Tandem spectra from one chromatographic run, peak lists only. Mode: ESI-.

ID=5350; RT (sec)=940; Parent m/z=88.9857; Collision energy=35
| m/z (Th) | relative abundance |
| :--- | :--- |
| 51.079 | 2 |
| 58.004 | 2 |
| 59.012 | 6 |
| 60.087 | 2 |
| 60.991 | 100 |
| 71.926 | 2 |
| 72.991 | 2 |
| 73.009 | 10 |
| 88.986 | 65 |
//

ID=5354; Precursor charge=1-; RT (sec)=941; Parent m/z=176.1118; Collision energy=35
| m/z (Th) | relative abundance |
| :--- | :--- |
| 58.074 | 2 |
| 61.046 | 2 |
| 73.027 | 3 |
| 109.103 | 2 |
| 133.087 | 54 |
| 134.090 | 100 |
| 135.094 | 63 |
| 159.085 | 3 |
| 176.112 | 3 |
//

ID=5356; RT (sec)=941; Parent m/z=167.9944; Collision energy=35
| m/z (Th) | relative abundance |
| :--- | :--- |
| 68.994 | 100 |
| 69.997 | 3 |
//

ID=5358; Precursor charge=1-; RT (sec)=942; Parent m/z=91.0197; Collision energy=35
| m/z (Th) | relative abundance |
| :--- | :--- |
| 59.965 | 5 |
| 74.989 | 100 |
| 75.960 | 4 |
| 75.988 | 4 |
| 91.020 | 25 |
//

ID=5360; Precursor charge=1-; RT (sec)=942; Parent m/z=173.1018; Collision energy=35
| m/z (Th) | relative abundance |
| :--- | :--- |
| 114.053 | 2 |
| 131.080 | 100 |
| 132.084 | 5 |
| 156.075 | 4 |
| 173.102 | 10 |
//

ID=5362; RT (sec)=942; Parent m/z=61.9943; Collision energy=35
| m/z (Th) | relative abundance |
| :--- | :--- |
| 60.991 | 100 |
| 61.986 | 40 |
//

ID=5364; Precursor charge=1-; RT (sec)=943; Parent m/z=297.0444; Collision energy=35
| m/z (Th) | relative abundance |
| :--- | :--- |
| 74.989 | 3 |
| 89.040 | 1 |
| 92.999 | 3 |
| 149.007 | 94 |
| 150.007 | 6 |
| 223.026 | 5 |
| 264.982 | 52 |
| 265.982 | 9 |
| 281.013 | 30 |
| 282.014 | 5 |
| 282.993 | 10 |
| 283.994 | 1 |
| 297.045 | 100 |
//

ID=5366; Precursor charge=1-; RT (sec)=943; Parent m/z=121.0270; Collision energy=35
| m/z (Th) | relative abundance |
| :--- | :--- |
| 93.032 | 100 |
| 94.036 | 7 |
| 121.027 | 38 |
//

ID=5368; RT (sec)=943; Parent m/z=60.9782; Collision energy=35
| m/z (Th) | relative abundance |
| :--- | :--- |
| 60.991 | 100 |
//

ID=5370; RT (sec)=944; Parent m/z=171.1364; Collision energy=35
| m/z (Th) | relative abundance |
| :--- | :--- |
| 78.957 | 1 |
| 96.958 | 1 |
| 99.924 | 1 |
| 127.074 | 9 |
| 171.137 | 100 |
//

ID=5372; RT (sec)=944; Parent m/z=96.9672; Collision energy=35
| m/z (Th) | relative abundance |
| :--- | :--- |
| 78.957 | 100 |
| 79.955 | 2 |
| 96.967 | 20 |
//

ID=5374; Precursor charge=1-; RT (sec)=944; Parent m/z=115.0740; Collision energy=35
| m/z (Th) | relative abundance |
| :--- | :--- |
| 59.012 | 1 |
| 71.012 | 15 |
| 71.048 | 1 |
| 83.012 | 24 |
| 84.015 | 1 |
| 115.074 | 100 |
//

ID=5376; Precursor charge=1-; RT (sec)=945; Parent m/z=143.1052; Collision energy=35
| m/z (Th) | relative abundance |
| :--- | :--- |
| 59.012 | 1 |
| 78.998 | 1 |
| 79.955 | 8 |
| 99.923 | 5 |
| 143.105 | 100 |
//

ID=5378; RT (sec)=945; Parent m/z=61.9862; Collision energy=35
| m/z (Th) | relative abundance |
| :--- | :--- |
| 60.991 | 100 |
| 61.986 | 34 |
//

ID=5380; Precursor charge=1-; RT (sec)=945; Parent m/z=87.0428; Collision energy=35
| m/z (Th) | relative abundance |
| :--- | :--- |
| 57.032 | 1 |
| 87.043 | 100 |
//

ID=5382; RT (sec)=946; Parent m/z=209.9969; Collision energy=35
| m/z (Th) | relative abundance |
| :--- | :--- |
| 68.994 | 100 |
| 86.059 | 14 |
| 95.085 | 12 |
| 104.993 | 47 |
| 112.935 | 28 |
| 121.027 | 74 |
| 129.044 | 14 |
| 131.081 | 21 |
| 142.990 | 17 |
| 150.846 | 13 |
| 166.052 | 70 |
| 166.991 | 50 |
| 170.986 | 23 |
| 194.032 | 29 |
//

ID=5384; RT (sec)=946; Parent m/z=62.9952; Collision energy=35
| m/z (Th) | relative abundance |
| :--- | :--- |
| 61.986 | 100 |
| 62.995 | 11 |
//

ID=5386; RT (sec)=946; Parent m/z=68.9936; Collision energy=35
| m/z (Th) | relative abundance |
| :--- | :--- |
| 68.994 | 100 |
//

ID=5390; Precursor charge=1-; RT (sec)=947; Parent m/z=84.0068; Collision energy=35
| m/z (Th) | relative abundance |
| :--- | :--- |
| 52.104 | 96 |
| 64.967 | 100 |
| 69.861 | 100 |
//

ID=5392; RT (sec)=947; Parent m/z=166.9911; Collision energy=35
| m/z (Th) | relative abundance |
| :--- | :--- |
| 68.994 | 100 |
| 166.991 | 5 |
//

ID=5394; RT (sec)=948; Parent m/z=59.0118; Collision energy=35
| m/z (Th) | relative abundance |
| :--- | :--- |
| 57.974 | 1 |
| 59.012 | 100 |
//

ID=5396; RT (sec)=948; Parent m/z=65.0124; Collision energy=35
| m/z (Th) | relative abundance |
| :--- | :--- |
| 63.990 | 1 |
| 64.005 | 1 |
| 65.012 | 100 |
//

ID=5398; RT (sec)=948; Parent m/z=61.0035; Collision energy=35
| m/z (Th) | relative abundance |
| :--- | :--- |
| 60.991 | 100 |
//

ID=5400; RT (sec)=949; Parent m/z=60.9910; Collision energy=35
| m/z (Th) | relative abundance |
| :--- | :--- |
| 60.991 | 100 |
//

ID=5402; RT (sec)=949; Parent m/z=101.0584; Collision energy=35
| m/z (Th) | relative abundance |
| :--- | :--- |
| 50.981 | 1 |
| 56.994 | 7 |
| 57.032 | 1 |
| 60.991 | 3 |
| 101.058 | 100 |
//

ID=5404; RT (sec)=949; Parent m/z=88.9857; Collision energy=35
| m/z (Th) | relative abundance |
| :--- | :--- |
| 59.012 | 5 |
| 60.991 | 100 |
| 71.011 | 2 |
| 73.009 | 5 |
| 88.986 | 61 |
//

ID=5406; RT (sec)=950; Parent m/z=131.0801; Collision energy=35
| m/z (Th) | relative abundance |
| :--- | :--- |
| 61.047 | 1 |
| 87.043 | 1 |
| 88.038 | 6 |
| 115.001 | 1 |
| 131.080 | 100 |
//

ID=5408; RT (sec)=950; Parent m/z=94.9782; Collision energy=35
| m/z (Th) | relative abundance |
| :--- | :--- |
| 76.968 | 44 |
| 77.967 | 2 |
| 94.978 | 100 |
//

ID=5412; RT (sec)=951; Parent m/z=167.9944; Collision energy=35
| m/z (Th) | relative abundance |
| :--- | :--- |
| 68.994 | 100 |
| 69.997 | 3 |
//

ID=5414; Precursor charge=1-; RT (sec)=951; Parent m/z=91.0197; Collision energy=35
| m/z (Th) | relative abundance |
| :--- | :--- |
| 59.965 | 5 |
| 74.989 | 100 |
| 75.960 | 5 |
| 75.988 | 4 |
| 91.020 | 27 |
//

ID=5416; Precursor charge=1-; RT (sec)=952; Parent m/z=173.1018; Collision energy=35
| m/z (Th) | relative abundance |
| :--- | :--- |
| 114.054 | 2 |
| 131.080 | 100 |
| 132.084 | 6 |
| 156.076 | 4 |
| 173.102 | 8 |
//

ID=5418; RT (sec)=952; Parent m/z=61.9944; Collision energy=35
| m/z (Th) | relative abundance |
| :--- | :--- |
| 60.991 | 100 |
| 61.986 | 39 |
//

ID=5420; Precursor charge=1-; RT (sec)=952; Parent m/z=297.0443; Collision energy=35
| m/z (Th) | relative abundance |
| :--- | :--- |
| 74.988 | 3 |
| 89.040 | 2 |
| 92.999 | 3 |
| 149.007 | 94 |
| 150.007 | 7 |
| 223.025 | 4 |
| 264.982 | 52 |
| 265.983 | 9 |
| 281.014 | 30 |
| 282.012 | 5 |
| 282.992 | 9 |
| 283.993 | 2 |
| 297.045 | 100 |
//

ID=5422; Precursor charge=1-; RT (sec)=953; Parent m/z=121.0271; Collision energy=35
| m/z (Th) | relative abundance |
| :--- | :--- |
| 93.032 | 100 |
| 94.036 | 5 |
| 121.027 | 38 |
//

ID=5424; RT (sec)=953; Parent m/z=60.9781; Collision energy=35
| m/z (Th) | relative abundance |
| :--- | :--- |
| 60.991 | 100 |
//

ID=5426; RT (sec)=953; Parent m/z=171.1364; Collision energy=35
| m/z (Th) | relative abundance |
| :--- | :--- |
| 78.956 | 1 |
| 96.958 | 1 |
| 99.923 | 1 |
| 127.074 | 9 |
| 171.137 | 100 |
//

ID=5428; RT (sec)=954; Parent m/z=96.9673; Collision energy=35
| m/z (Th) | relative abundance |
| :--- | :--- |
| 78.957 | 100 |
| 79.955 | 1 |
| 96.967 | 20 |
//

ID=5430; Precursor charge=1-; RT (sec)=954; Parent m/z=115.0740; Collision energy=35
| m/z (Th) | relative abundance |
| :--- | :--- |
| 53.057 | 1 |
| 59.012 | 3 |
| 71.012 | 17 |
| 71.048 | 1 |
| 83.012 | 21 |
| 115.074 | 100 |
//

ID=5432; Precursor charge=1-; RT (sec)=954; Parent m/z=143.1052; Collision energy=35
| m/z (Th) | relative abundance |
| :--- | :--- |
| 71.048 | 1 |
| 78.998 | 3 |
| 79.955 | 4 |
| 83.011 | 1 |
| 99.043 | 1 |
| 99.923 | 5 |
| 123.060 | 1 |
| 143.105 | 100 |
//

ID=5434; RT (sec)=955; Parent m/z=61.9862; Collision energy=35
| m/z (Th) | relative abundance |
| :--- | :--- |
| 59.986 | 1 |
| 61.986 | 100 |
//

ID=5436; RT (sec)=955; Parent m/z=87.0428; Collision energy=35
| m/z (Th) | relative abundance |
| :--- | :--- |
| 79.297 | 1 |
| 84.628 | 1 |
| 87.043 | 100 |
//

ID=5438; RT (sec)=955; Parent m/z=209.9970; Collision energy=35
| m/z (Th) | relative abundance |
| :--- | :--- |
| 68.993 | 100 |
| 79.955 | 10 |
| 92.994 | 9 |
| 104.993 | 40 |
| 112.935 | 19 |
| 121.027 | 17 |
| 122.023 | 9 |
| 132.999 | 9 |
| 138.985 | 33 |
| 142.990 | 18 |
| 166.052 | 67 |
| 166.991 | 56 |
| 170.985 | 34 |
| 194.032 | 18 |
//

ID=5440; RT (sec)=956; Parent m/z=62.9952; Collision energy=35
| m/z (Th) | relative abundance |
| :--- | :--- |
| 61.986 | 100 |
| 62.995 | 9 |
//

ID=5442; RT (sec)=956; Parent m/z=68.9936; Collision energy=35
| m/z (Th) | relative abundance |
| :--- | :--- |
| 68.994 | 100 |
//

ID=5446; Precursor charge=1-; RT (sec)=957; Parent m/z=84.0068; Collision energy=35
| m/z (Th) | relative abundance |
| :--- | :--- |
| 54.213 | 93 |
| 63.088 | 98 |
| 65.810 | 100 |
//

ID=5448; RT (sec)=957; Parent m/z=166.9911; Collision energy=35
| m/z (Th) | relative abundance |
| :--- | :--- |
| 68.994 | 100 |
| 166.991 | 7 |
//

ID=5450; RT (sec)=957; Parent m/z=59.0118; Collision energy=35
| m/z (Th) | relative abundance |
| :--- | :--- |
| 57.974 | 1 |
| 59.012 | 100 |
//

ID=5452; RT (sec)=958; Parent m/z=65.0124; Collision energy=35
| m/z (Th) | relative abundance |
| :--- | :--- |
| 63.991 | 1 |
| 64.005 | 1 |
| 65.012 | 100 |
//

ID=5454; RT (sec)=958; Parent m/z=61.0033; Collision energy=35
| m/z (Th) | relative abundance |
| :--- | :--- |
| 60.991 | 100 |
//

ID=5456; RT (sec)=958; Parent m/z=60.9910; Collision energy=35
| m/z (Th) | relative abundance |
| :--- | :--- |
| 60.991 | 100 |
//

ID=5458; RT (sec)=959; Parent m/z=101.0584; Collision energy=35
| m/z (Th) | relative abundance |
| :--- | :--- |
| 56.994 | 8 |
| 60.991 | 2 |
| 61.986 | 1 |
| 101.058 | 100 |
//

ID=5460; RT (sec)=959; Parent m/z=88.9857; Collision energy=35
| m/z (Th) | relative abundance |
| :--- | :--- |
| 58.083 | 2 |
| 59.012 | 4 |
| 60.991 | 100 |
| 73.009 | 10 |
| 88.986 | 71 |
//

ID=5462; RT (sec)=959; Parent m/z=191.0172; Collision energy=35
| m/z (Th) | relative abundance |
| :--- | :--- |
| 57.032 | 4 |
| 73.027 | 16 |
| 75.043 | 6 |
| 85.027 | 31 |
| 87.006 | 43 |
| 111.006 | 100 |
| 112.010 | 5 |
| 120.043 | 7 |
| 121.027 | 6 |
| 129.017 | 6 |
| 163.111 | 3 |
| 164.033 | 3 |
| 180.041 | 4 |
| 191.017 | 13 |
//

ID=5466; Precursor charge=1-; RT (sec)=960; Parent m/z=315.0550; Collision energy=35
| m/z (Th) | relative abundance |
| :--- | :--- |
| 78.957 | 5 |
| 91.020 | 7 |
| 92.999 | 5 |
| 96.958 | 3 |
| 96.967 | 5 |
| 149.007 | 7 |
| 223.026 | 100 |
| 224.026 | 12 |
| 241.037 | 5 |
| 264.982 | 3 |
| 281.012 | 3 |
| 297.044 | 14 |
| 299.024 | 8 |
| 315.055 | 13 |
//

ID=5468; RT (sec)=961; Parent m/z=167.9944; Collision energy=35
| m/z (Th) | relative abundance |
| :--- | :--- |
| 68.994 | 100 |
| 69.997 | 3 |
//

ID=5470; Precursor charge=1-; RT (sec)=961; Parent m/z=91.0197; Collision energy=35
| m/z (Th) | relative abundance |
| :--- | :--- |
| 59.965 | 4 |
| 74.989 | 100 |
| 75.960 | 4 |
| 75.988 | 4 |
| 91.020 | 20 |
//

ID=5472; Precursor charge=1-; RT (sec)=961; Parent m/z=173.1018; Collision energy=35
| m/z (Th) | relative abundance |
| :--- | :--- |
| 114.053 | 1 |
| 131.080 | 100 |
| 132.084 | 5 |
| 156.075 | 3 |
| 173.102 | 7 |
//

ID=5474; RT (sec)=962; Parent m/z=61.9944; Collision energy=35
| m/z (Th) | relative abundance |
| :--- | :--- |
| 60.991 | 100 |
| 61.986 | 41 |
//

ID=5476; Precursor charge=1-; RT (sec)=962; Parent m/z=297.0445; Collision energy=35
| m/z (Th) | relative abundance |
| :--- | :--- |
| 74.989 | 2 |
| 89.040 | 2 |
| 92.999 | 4 |
| 149.007 | 98 |
| 150.007 | 7 |
| 223.025 | 5 |
| 264.982 | 48 |
| 265.982 | 10 |
| 281.013 | 27 |
| 282.013 | 6 |
| 282.992 | 10 |
| 283.993 | 2 |
| 297.045 | 100 |
//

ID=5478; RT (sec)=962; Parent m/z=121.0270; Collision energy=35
| m/z (Th) | relative abundance |
| :--- | :--- |
| 93.032 | 100 |
| 94.036 | 7 |
| 121.027 | 40 |
//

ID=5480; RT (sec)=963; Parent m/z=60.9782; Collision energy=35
| m/z (Th) | relative abundance |
| :--- | :--- |
| 60.991 | 100 |
//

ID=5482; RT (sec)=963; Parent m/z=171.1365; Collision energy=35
| m/z (Th) | relative abundance |
| :--- | :--- |
| 78.957 | 1 |
| 96.958 | 1 |
| 99.923 | 2 |
| 127.074 | 9 |
| 171.137 | 100 |
//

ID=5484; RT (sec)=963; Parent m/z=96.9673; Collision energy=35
| m/z (Th) | relative abundance |
| :--- | :--- |
| 78.957 | 100 |
| 96.967 | 19 |
//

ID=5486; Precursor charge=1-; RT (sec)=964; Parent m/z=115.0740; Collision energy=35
| m/z (Th) | relative abundance |
| :--- | :--- |
| 53.978 | 1 |
| 59.012 | 1 |
| 71.012 | 16 |
| 83.012 | 25 |
| 115.074 | 100 |
//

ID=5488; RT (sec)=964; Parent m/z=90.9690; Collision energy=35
| m/z (Th) | relative abundance |
| :--- | :--- |
| 59.012 | 1 |
| 59.965 | 5 |
| 74.989 | 100 |
| 75.960 | 12 |
| 75.988 | 3 |
| 76.968 | 2 |
| 90.969 | 5 |
//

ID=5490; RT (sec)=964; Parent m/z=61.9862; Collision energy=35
| m/z (Th) | relative abundance |
| :--- | :--- |
| 60.991 | 100 |
| 61.986 | 44 |
//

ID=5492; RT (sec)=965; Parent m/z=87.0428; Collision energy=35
| m/z (Th) | relative abundance |
| :--- | :--- |
| 87.006 | 2 |
| 87.043 | 100 |
//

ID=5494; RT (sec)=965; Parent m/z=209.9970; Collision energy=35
| m/z (Th) | relative abundance |
| :--- | :--- |
| 68.994 | 100 |
| 86.058 | 19 |
| 88.985 | 14 |
| 104.993 | 17 |
| 121.027 | 62 |
| 122.845 | 17 |
| 142.990 | 23 |
| 166.052 | 84 |
| 166.991 | 29 |
| 170.985 | 30 |
//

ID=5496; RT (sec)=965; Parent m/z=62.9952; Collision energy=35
| m/z (Th) | relative abundance |
| :--- | :--- |
| 61.986 | 100 |
| 62.995 | 9 |
//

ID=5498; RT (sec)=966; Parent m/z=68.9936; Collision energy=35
| m/z (Th) | relative abundance |
| :--- | :--- |
| 68.994 | 100 |
//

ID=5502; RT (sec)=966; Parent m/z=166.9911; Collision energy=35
| m/z (Th) | relative abundance |
| :--- | :--- |
| 68.994 | 100 |
| 166.991 | 4 |
//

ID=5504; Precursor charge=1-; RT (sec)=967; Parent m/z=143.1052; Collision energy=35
| m/z (Th) | relative abundance |
| :--- | :--- |
| 59.012 | 1 |
| 78.998 | 2 |
| 79.955 | 1 |
| 83.011 | 1 |
| 99.043 | 2 |
| 99.923 | 6 |
| 102.105 | 1 |
| 127.152 | 1 |
| 143.105 | 100 |
//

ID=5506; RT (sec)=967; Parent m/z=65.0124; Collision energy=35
| m/z (Th) | relative abundance |
| :--- | :--- |
| 63.991 | 1 |
| 64.004 | 1 |
| 65.012 | 100 |
//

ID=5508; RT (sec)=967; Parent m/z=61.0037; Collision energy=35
| m/z (Th) | relative abundance |
| :--- | :--- |
| 60.991 | 100 |
//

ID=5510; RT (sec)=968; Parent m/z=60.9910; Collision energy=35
| m/z (Th) | relative abundance |
| :--- | :--- |
| 60.991 | 100 |
//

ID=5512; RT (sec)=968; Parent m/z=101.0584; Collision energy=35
| m/z (Th) | relative abundance |
| :--- | :--- |
| 56.994 | 8 |
| 60.991 | 2 |
| 61.986 | 3 |
| 78.940 | 1 |
| 91.036 | 1 |
| 101.058 | 100 |
//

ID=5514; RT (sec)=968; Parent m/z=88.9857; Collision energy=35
| m/z (Th) | relative abundance |
| :--- | :--- |
| 59.012 | 6 |
| 60.991 | 100 |
| 73.009 | 4 |
| 88.986 | 65 |
//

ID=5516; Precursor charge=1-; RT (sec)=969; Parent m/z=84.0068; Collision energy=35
| m/z (Th) | relative abundance |
| :--- | :--- |
| 57.033 | 100 |
| 66.966 | 92 |
//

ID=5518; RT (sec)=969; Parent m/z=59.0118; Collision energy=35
| m/z (Th) | relative abundance |
| :--- | :--- |
| 57.974 | 1 |
| 59.012 | 100 |
//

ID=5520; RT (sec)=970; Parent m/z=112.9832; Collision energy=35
| m/z (Th) | relative abundance |
| :--- | :--- |
| 57.033 | 3 |
| 68.994 | 100 |
| 71.048 | 3 |
| 79.955 | 9 |
| 95.950 | 2 |
| 112.983 | 5 |
//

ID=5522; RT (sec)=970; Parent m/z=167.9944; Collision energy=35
| m/z (Th) | relative abundance |
| :--- | :--- |
| 68.994 | 100 |
| 69.997 | 3 |
//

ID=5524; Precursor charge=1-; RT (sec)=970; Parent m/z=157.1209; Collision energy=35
| m/z (Th) | relative abundance |
| :--- | :--- |
| 78.957 | 1 |
| 90.969 | 8 |
| 97.064 | 1 |
| 113.058 | 2 |
| 157.121 | 100 |
//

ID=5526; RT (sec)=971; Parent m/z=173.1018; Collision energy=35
| m/z (Th) | relative abundance |
| :--- | :--- |
| 61.986 | 2 |
| 101.979 | 1 |
| 114.054 | 2 |
| 131.080 | 100 |
| 132.084 | 5 |
| 156.075 | 3 |
| 173.102 | 6 |
//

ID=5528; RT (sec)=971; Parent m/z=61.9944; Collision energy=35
| m/z (Th) | relative abundance |
| :--- | :--- |
| 60.991 | 100 |
| 61.986 | 44 |
//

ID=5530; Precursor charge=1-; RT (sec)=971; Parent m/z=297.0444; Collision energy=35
| m/z (Th) | relative abundance |
| :--- | :--- |
| 74.988 | 3 |
| 89.040 | 1 |
| 92.999 | 4 |
| 149.007 | 100 |
| 150.007 | 8 |
| 223.026 | 6 |
| 264.982 | 54 |
| 265.982 | 8 |
| 281.013 | 27 |
| 282.012 | 5 |
| 282.992 | 10 |
| 283.994 | 2 |
| 297.045 | 82 |
//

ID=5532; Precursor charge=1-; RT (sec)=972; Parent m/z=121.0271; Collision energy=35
| m/z (Th) | relative abundance |
| :--- | :--- |
| 93.032 | 100 |
| 94.036 | 6 |
| 121.027 | 37 |
//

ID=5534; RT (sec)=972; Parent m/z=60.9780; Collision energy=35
| m/z (Th) | relative abundance |
| :--- | :--- |
| 60.991 | 100 |
//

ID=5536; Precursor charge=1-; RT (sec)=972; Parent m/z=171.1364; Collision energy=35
| m/z (Th) | relative abundance |
| :--- | :--- |
| 96.958 | 1 |
| 99.923 | 1 |
| 127.074 | 11 |
| 128.077 | 1 |
| 171.136 | 100 |
//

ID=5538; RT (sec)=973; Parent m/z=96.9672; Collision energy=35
| m/z (Th) | relative abundance |
| :--- | :--- |
| 78.957 | 100 |
| 79.955 | 1 |
| 96.967 | 20 |
//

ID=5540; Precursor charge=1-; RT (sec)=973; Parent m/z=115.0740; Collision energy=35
| m/z (Th) | relative abundance |
| :--- | :--- |
| 53.895 | 1 |
| 59.012 | 1 |
| 71.012 | 15 |
| 71.048 | 1 |
| 72.088 | 1 |
| 83.012 | 22 |
| 84.015 | 1 |
| 115.074 | 100 |
//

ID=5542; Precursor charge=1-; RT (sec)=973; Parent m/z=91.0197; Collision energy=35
| m/z (Th) | relative abundance |
| :--- | :--- |
| 59.965 | 5 |
| 74.989 | 100 |
| 75.960 | 5 |
| 75.988 | 4 |
| 91.020 | 25 |
//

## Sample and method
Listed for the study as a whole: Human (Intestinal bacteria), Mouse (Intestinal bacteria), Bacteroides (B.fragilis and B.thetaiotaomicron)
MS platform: Thermo Q-Exactive HF
Method: HILIC-HRMS
Time: 24 h
Material: microbial cells
Treatment: 13C-labelled inulin tracer
Project: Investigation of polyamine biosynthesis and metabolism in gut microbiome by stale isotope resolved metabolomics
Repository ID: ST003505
